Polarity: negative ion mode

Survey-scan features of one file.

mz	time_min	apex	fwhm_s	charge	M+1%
361.707	0.10	3.7e1	6	-	-
436.670	0.12	2.0e1	10	-	-
312.779	0.12	2.0e1	11	-	-
359.702	0.14	3.0e1	8	-	-
273.784	0.14	1.3e1	13	-	-
362.711	0.15	4.1e1	9	-	-
394.815	0.15	2.1e1	10	-	-
222.820	0.15	2.1e1	6	-	-
186.879	0.15	1.2e1	8	-	-
734.457	0.15	1.0e1	6	-	-
512.628	0.17	1.9e1	7	-	-
166.883	0.17	1.6e1	8	-	-
438.665	0.19	2.1e1	10	-	-
454.667	0.19	2.0e1	9	-	-
163.886	0.19	1.4e1	13	-	-
396.817	0.20	2.2e1	12	-	-
380.703	0.20	1.6e1	5	-	-
274.787	0.20	1.5e1	14	-	-
184.884	0.20	1.5e1	8	-	-
429.786	0.20	1.4e1	12	-	-
523.665	0.20	1.3e1	7	-	-
448.736	0.22	1.7e1	8	-	-
403.707	0.24	1.7e1	6	-	-
236.860	0.24	1.4e1	6	-	-
204.876	0.24	1.3e1	15	-	-
220.818	0.25	2.9e1	7	-	-
247.930	0.25	2.1e1	12	-	-
408.692	0.25	1.7e1	12	-	-
378.703	0.25	1.2e1	9	-	-
342.846	0.25	1.0e1	7	-	-
512.602	0.27	2.6e1	21	-	-
401.793	0.27	1.4e1	17	-	-
273.784	0.27	1.3e1	13	-	-
146.892	0.29	3.7e1	19	-	-
507.586	0.29	2.1e1	11	-	-
294.792	0.29	1.0e1	8	-	-
360.716	0.31	3.7e1	27	-	-
340.848	0.31	1.9e1	16	-	-
667.532	0.31	1.7e1	12	-	-
496.706	0.31	1.7e1	7	-	-
503.678	0.31	1.1e1	5	-	-
361.708	0.32	3.0e1	8	-	-
234.869	0.32	1.5e1	7	-	-
666.492	0.32	1.4e1	10	-	-
365.708	0.34	3.8e1	11	-	-
137.003	0.34	2.4e1	19	-	-
238.862	0.34	2.1e1	11	-	-
404.700	0.34	1.9e1	6	-	-
102.930	0.36	2.1e1	8	-	-
276.781	0.36	1.8e1	14	-	-
406.696	0.36	1.8e1	9	-	-
360.707	0.37	3.5e1	8	-	-
299.781	0.37	3.3e1	10	-	-
222.821	0.37	2.0e1	6	-	-
580.569	0.37	1.3e1	11	-	-
298.781	0.39	3.3e1	13	-	-
482.663	0.39	1.8e1	8	-	-
340.841	0.39	1.6e1	6	-	-
778.412	0.39	1.3e1	10	-	-
446.670	0.41	2.5e1	7	-	-
246.851	0.41	2.0e1	7	-	-
217.822	0.41	1.6e1	15	-	-
166.885	0.42	1.7e1	12	-	-
642.597	0.42	1.3e1	10	-	-
101.962	0.42	1.2e1	9	-	-
102.945	0.42	8.6e0	6	-	-
439.656	0.44	2.0e1	9	-	-
142.892	0.44	1.9e1	17	-	-
577.541	0.44	1.3e1	17	-	-
188.879	0.46	1.9e1	11	-	-
520.601	0.46	1.6e1	9	-	-
247.929	0.48	2.5e1	16	-	-
508.590	0.48	2.5e1	18	-	-
581.551	0.48	1.3e1	6	-	-
101.964	0.48	9.8e0	11	-	-
310.772	0.49	4.1e1	27	-	-
146.894	0.49	3.4e1	16	-	-
588.559	0.49	2.1e1	8	-	-
316.772	0.49	2.0e1	11	-	-
163.884	0.49	1.9e1	11	-	-
604.616	0.49	1.6e1	9	-	-
452.756	0.49	1.4e1	9	-	-
600.543	0.49	1.3e1	6	-	-
394.819	0.51	2.0e1	11	-	-
148.893	0.51	1.8e1	12	-	-
504.595	0.51	1.7e1	13	-	-
780.488	0.51	1.3e1	12	-	-
452.656	0.53	2.7e1	10	-	-
142.888	0.53	2.3e1	7	-	-
511.602	0.53	2.1e1	12	-	-
531.694	0.53	2.0e1	5	-	-
393.809	0.53	1.7e1	8	-	-
258.820	0.53	1.4e1	8	-	-
396.825	0.54	2.2e1	7	-	-
140.893	0.54	2.2e1	6	-	-
453.659	0.54	1.9e1	9	-	-
274.780	0.54	1.4e1	7	-	-
220.823	0.56	2.6e1	7	-	-
402.700	0.56	2.3e1	8	-	-
202.886	0.58	2.3e1	13	-	-
243.844	0.58	1.9e1	5	-	-
145.889	0.58	1.5e1	6	-	-
563.656	0.58	1.3e1	5	-	-
540.589	0.58	9.1e0	8	-	-
250.934	0.59	3.9e1	13	-	-
393.814	0.59	2.1e1	6	-	-
301.778	0.61	3.7e1	10	-	-
340.848	0.61	2.5e1	8	-	-
187.882	0.61	1.8e1	30	-	-
242.852	0.63	3.9e1	7	-	-
361.707	0.63	3.2e1	11	-	-
359.705	0.63	2.4e1	21	-	-
220.819	0.63	2.2e1	8	-	-
270.858	0.63	2.0e1	11	-	-
592.542	0.63	1.8e1	8	-	-
502.610	0.63	1.8e1	8	-	-
244.848	0.73	3.0e1	6	-	-
161.884	0.95	3.9e1	6	-	-
362.859	0.97	3.5e1	9	-	-
304.939	0.97	3.4e1	11	-	-
322.946	0.99	2.0e1	9	-	-
242.850	1.04	3.3e1	11	-	-
450.799	1.04	2.2e1	9	-	-
246.851	1.05	3.2e1	18	-	-
180.855	1.05	1.8e1	10	-	-
397.779	1.07	3.7e1	6	-	-
398.770	1.09	4.1e1	8	-	-
436.022	1.09	2.5e1	11	-	-
410.770	1.09	1.9e1	4	-	-
247.935	1.11	3.1e1	18	-	-
620.689	1.11	1.4e1	8	-	-
301.778	1.12	2.6e1	11	-	-
146.894	1.14	3.2e1	37	-	-
307.777	1.14	3.0e1	8	-	-
143.892	1.14	2.7e1	23	-	-
300.773	1.16	3.7e1	20	-	-
362.709	1.16	1.7e1	4	-	-
236.855	1.16	1.7e1	7	-	-
166.883	1.16	1.6e1	7	-	-
461.779	1.17	1.8e1	5	-	-
308.776	1.19	4.0e1	14	-	-
190.881	1.19	2.3e1	11	-	-
402.773	1.21	3.0e1	7	-	-
310.778	1.22	3.2e1	5	-	-
391.812	1.22	1.7e1	11	-	-
238.860	1.26	3.3e1	8	-	-
247.930	1.26	3.2e1	6	-	-
299.780	1.26	2.5e1	18	-	-
476.773	1.28	2.1e1	11	-	-
310.774	1.29	2.9e1	9	-	-
427.799	1.31	2.2e1	7	-	-
230.907	1.33	3.9e1	7	-	-
550.825	1.33	3.3e1	6	-	-
285.928	1.33	2.0e1	11	-	-
166.884	1.34	2.5e1	6	-	-
380.790	1.36	3.4e1	6	-	-
247.930	1.39	3.4e1	7	-	-
416.790	1.41	3.5e1	6	-	-
155.943	1.41	1.3e1	7	-	-
542.811	1.43	3.4e1	11	-	-
145.890	1.43	1.3e1	6	-	-
547.002	1.45	3.9e1	5	-	-
491.861	1.45	3.8e1	7	-	-
565.833	1.45	3.6e1	6	-	-
308.070	1.45	2.4e1	5	-	-
143.038	1.45	2.0e1	5	-	-
391.812	1.45	1.3e1	6	-	-
140.894	1.45	1.2e1	8	-	-
348.848	1.46	4.0e1	7	-	-
452.125	1.46	2.7e1	6	-	-
305.778	1.51	3.9e1	15	-	-
419.804	1.55	4.1e1	10	-	-
240.859	1.55	3.3e1	19	-	-
418.801	1.55	3.0e1	8	-	-
600.752	1.56	4.1e1	7	-	-
599.750	1.56	3.6e1	9	-	-
359.965	1.56	3.1e1	7	-	-
409.810	1.56	2.8e1	9	-	-
563.690	1.56	2.3e1	10	-	-
571.896	1.56	2.2e1	4	-	-
398.809	1.56	2.1e1	8	-	-
397.803	1.56	1.9e1	7	-	-
416.801	1.58	4.1e1	8	-	-
503.941	1.58	3.8e1	6	-	-
510.833	1.58	3.7e1	7	-	-
598.751	1.58	3.6e1	5	-	-
357.961	1.58	3.3e1	5	-	-
386.944	1.58	2.9e1	5	-	-
257.919	1.58	2.8e1	6	-	-
411.809	1.58	2.6e1	9	-	-
425.916	1.58	2.4e1	5	-	-
255.920	1.58	2.2e1	7	-	-
813.941	1.58	1.8e1	5	-	-
417.800	1.60	3.6e1	8	-	-
507.844	1.60	3.2e1	6	-	-
487.736	1.60	2.3e1	7	-	-
533.815	1.60	1.7e1	6	-	-
601.753	1.62	4.1e1	4	-	-
606.751	1.62	2.8e1	8	-	-
185.963	1.63	3.9e1	12	-	-
562.685	1.63	2.3e1	10	-	-
457.785	1.65	1.4e1	5	-	-
403.794	1.67	2.2e1	8	-	-
393.816	1.67	1.6e1	7	-	-
142.891	1.70	2.0e1	11	-	-
363.710	1.72	3.2e1	4	-	-
296.778	1.72	1.8e1	15	-	-
140.891	1.73	2.7e1	5	-	-
299.777	1.73	2.1e1	11	-	-
217.820	1.73	1.6e1	13	-	-
310.773	1.75	3.5e1	32	-	-
247.931	1.75	2.2e1	12	-	-
244.854	1.75	1.7e1	6	-	-
188.884	1.75	1.5e1	9	-	-
144.889	1.77	2.5e1	21	-	-
219.815	1.77	1.1e1	12	-	-
620.615	1.77	1.1e1	8	-	-
143.890	1.79	1.9e1	10	-	-
148.895	1.79	1.6e1	12	-	-
120.991	1.80	3.6e1	5	-	-
391.916	1.80	2.3e1	7	-	-
525.710	1.82	1.3e1	10	-	-
238.862	1.87	1.7e1	15	-	-
366.726	1.87	1.6e1	9	-	-
244.847	1.89	2.4e1	8	-	-
299.772	1.89	1.9e1	5	-	-
145.894	1.89	1.8e1	18	-	-
448.665	1.89	1.5e1	9	-	-
143.894	1.90	3.0e1	40	-	-
358.716	1.90	1.5e1	15	-	-
242.855	1.92	3.3e1	26	-	-
444.671	1.92	1.8e1	9	-	-
365.707	1.94	2.1e1	8	-	-
236.858	1.94	1.6e1	16	-	-
137.003	1.96	3.5e1	80	-	-
326.101	1.96	2.6e1	6	-	-
190.881	1.96	2.4e1	42	-	-
508.600	1.97	1.5e1	5	-	-
247.931	1.99	2.5e1	14	-	-
451.662	1.99	1.8e1	12	-	-
393.810	1.99	1.2e1	8	-	-
163.885	2.01	2.4e1	33	-	-
148.894	2.01	2.3e1	9	-	-
488.780	2.01	1.9e1	10	-	-
237.863	2.02	1.3e1	13	-	-
449.654	2.04	1.1e1	7	-	-
363.718	2.06	3.7e1	15	-	-
102.931	2.06	1.9e1	9	-	-
453.663	2.06	1.4e1	7	-	-
454.652	2.06	1.3e1	8	-	-
368.720	2.07	2.0e1	11	-	-
202.890	2.09	2.0e1	10	-	-
218.819	2.09	1.9e1	13	-	-
140.896	2.11	2.7e1	16	-	-
166.885	2.11	2.5e1	44	-	-
418.775	2.11	2.2e1	10	-	-
294.795	2.11	1.6e1	4	-	-
303.772	2.13	3.9e1	32	-	-
364.718	2.14	2.7e1	10	-	-
429.786	2.14	1.9e1	11	-	-
749.950	2.16	2.2e1	5	-	-
646.759	2.18	2.7e1	8	-	-
163.885	2.23	1.8e1	7	-	-
246.929	2.24	3.4e1	22	-	-
359.706	2.26	1.2e1	8	-	-
364.709	2.28	2.9e1	5	-	-
361.702	2.28	2.1e1	6	-	-
217.824	2.28	1.9e1	18	-	-
531.697	2.28	1.5e1	7	-	-
299.779	2.30	3.3e1	26	-	-
202.885	2.30	2.3e1	23	-	-
445.652	2.30	1.7e1	10	-	-
595.542	2.30	1.7e1	6	-	-
509.597	2.30	1.6e1	8	-	-
144.889	2.31	2.7e1	10	-	-
148.895	2.31	1.6e1	16	-	-
453.663	2.31	1.1e1	7	-	-
246.926	2.33	3.5e1	15	-	-
401.787	2.33	1.8e1	11	-	-
438.672	2.33	1.3e1	10	-	-
326.902	2.33	1.2e1	8	-	-
303.775	2.35	4.0e1	87	-	-
166.887	2.35	1.9e1	11	-	-
344.850	2.35	1.5e1	9	-	-
259.824	2.35	1.2e1	6	-	-
238.858	2.38	2.6e1	17	-	-
247.928	2.38	2.5e1	38	-	-
360.707	2.38	2.3e1	9	-	-
192.886	2.38	1.1e1	8	-	-
309.770	2.40	2.2e1	9	-	-
243.849	2.40	2.0e1	27	-	-
648.759	2.41	3.8e1	4	-	-
736.752	2.41	2.1e1	6	-	-
202.890	2.41	1.5e1	10	-	-
143.892	2.45	2.2e1	23	-	-
363.707	2.48	3.2e1	18	-	-
220.824	2.48	2.5e1	10	-	-
187.880	2.50	1.6e1	12	-	-
250.936	2.52	3.7e1	13	-	-
184.885	2.52	1.5e1	23	-	-
240.858	2.53	3.6e1	30	-	-
144.886	2.53	2.9e1	10	-	-
190.884	2.53	2.2e1	9	-	-
270.858	2.55	2.3e1	15	-	-
361.699	2.57	2.4e1	7	-	-
429.781	2.58	2.2e1	7	-	-
238.862	2.58	2.2e1	10	-	-
401.795	2.60	1.6e1	10	-	-
246.849	2.62	2.6e1	23	-	-
484.686	2.62	1.7e1	10	-	-
368.709	2.62	1.6e1	11	-	-
188.878	2.62	1.6e1	12	-	-
142.889	2.64	1.9e1	42	-	-
642.827	2.65	1.2e1	10	-	-
534.723	2.65	1.0e1	8	-	-
393.825	2.69	1.2e1	8	-	-
448.650	2.72	1.5e1	6	-	-
166.885	2.74	1.5e1	5	-	-
301.775	2.75	3.3e1	9	-	-
163.881	2.75	1.5e1	9	-	-
496.723	2.77	2.0e1	5	-	-
101.964	2.77	1.5e1	27	-	-
239.861	2.79	1.8e1	13	-	-
146.893	2.81	3.7e1	94	-	-
148.895	2.81	2.5e1	31	-	-
429.789	2.81	2.3e1	15	-	-
584.566	2.81	1.3e1	10	-	-
137.004	2.82	3.6e1	29	-	-
298.784	2.82	3.3e1	30	-	-
438.679	2.82	2.0e1	11	-	-
393.819	2.82	1.3e1	6	-	-
246.931	2.84	3.3e1	10	-	-
527.697	2.84	2.1e1	7	-	-
142.891	2.84	1.9e1	28	-	-
237.863	2.84	1.8e1	6	-	-
505.606	2.84	1.1e1	9	-	-
502.598	2.84	9.8e0	7	-	-
310.772	2.86	2.8e1	13	-	-
248.933	2.87	4.1e1	9	-	-
362.707	2.87	3.1e1	11	-	-
143.894	2.87	2.5e1	51	-	-
525.654	2.87	2.4e1	5	-	-
270.852	2.87	2.2e1	16	-	-
324.743	2.87	1.7e1	11	-	-
300.784	2.89	4.1e1	7	-	-
202.889	2.89	2.2e1	12	-	-
190.882	2.89	2.1e1	6	-	-
188.879	2.89	1.7e1	11	-	-
234.861	2.89	1.3e1	16	-	-
361.699	2.91	2.2e1	9	-	-
441.667	2.91	1.9e1	11	-	-
245.853	2.91	1.3e1	8	-	-
218.826	2.92	1.7e1	9	-	-
166.882	2.92	1.7e1	16	-	-
340.849	2.92	1.5e1	6	-	-
220.820	2.94	2.9e1	6	-	-
247.929	2.94	1.6e1	6	-	-
589.566	2.96	1.4e1	9	-	-
449.659	2.98	1.9e1	11	-	-
401.796	2.98	1.8e1	19	-	-
450.656	2.98	1.6e1	11	-	-
240.857	2.99	4.1e1	18	-	-
299.779	2.99	3.4e1	36	-	-
140.894	2.99	2.8e1	56	-	-
248.929	3.01	3.6e1	9	-	-
394.815	3.01	2.1e1	12	-	-
429.787	3.01	2.0e1	12	-	-
451.667	3.01	2.0e1	11	-	-
187.881	3.01	1.5e1	13	-	-
301.780	3.03	3.8e1	10	-	-
143.894	3.03	2.5e1	51	-	-
146.928	3.03	1.5e1	8	-	-
246.926	3.04	3.8e1	35	-	-
202.886	3.04	2.9e1	12	-	-
342.847	3.04	2.0e1	11	-	-
217.823	3.04	1.8e1	14	-	-
310.771	3.06	3.1e1	10	-	-
244.848	3.06	2.5e1	9	-	-
367.723	3.06	1.9e1	10	-	-
204.881	3.06	1.1e1	7	-	-
144.891	3.08	2.8e1	36	-	-
188.878	3.08	1.7e1	9	-	-
312.772	3.08	1.5e1	8	-	-
250.932	3.11	4.0e1	32	-	-
310.771	3.11	3.1e1	10	-	-
470.009	3.11	2.2e1	6	-	-
392.815	3.13	1.8e1	6	-	-
244.852	3.15	3.1e1	32	-	-
365.712	3.16	1.9e1	12	-	-
359.710	3.16	1.6e1	6	-	-
144.891	3.20	3.1e1	10	-	-
246.846	3.21	2.4e1	11	-	-
238.863	3.21	2.4e1	19	-	-
166.885	3.21	1.9e1	14	-	-
242.855	3.25	2.9e1	15	-	-
145.892	3.27	2.2e1	16	-	-
140.893	3.32	2.2e1	20	-	-
246.931	3.33	2.7e1	29	-	-
220.822	3.33	2.0e1	5	-	-
239.860	3.33	1.8e1	11	-	-
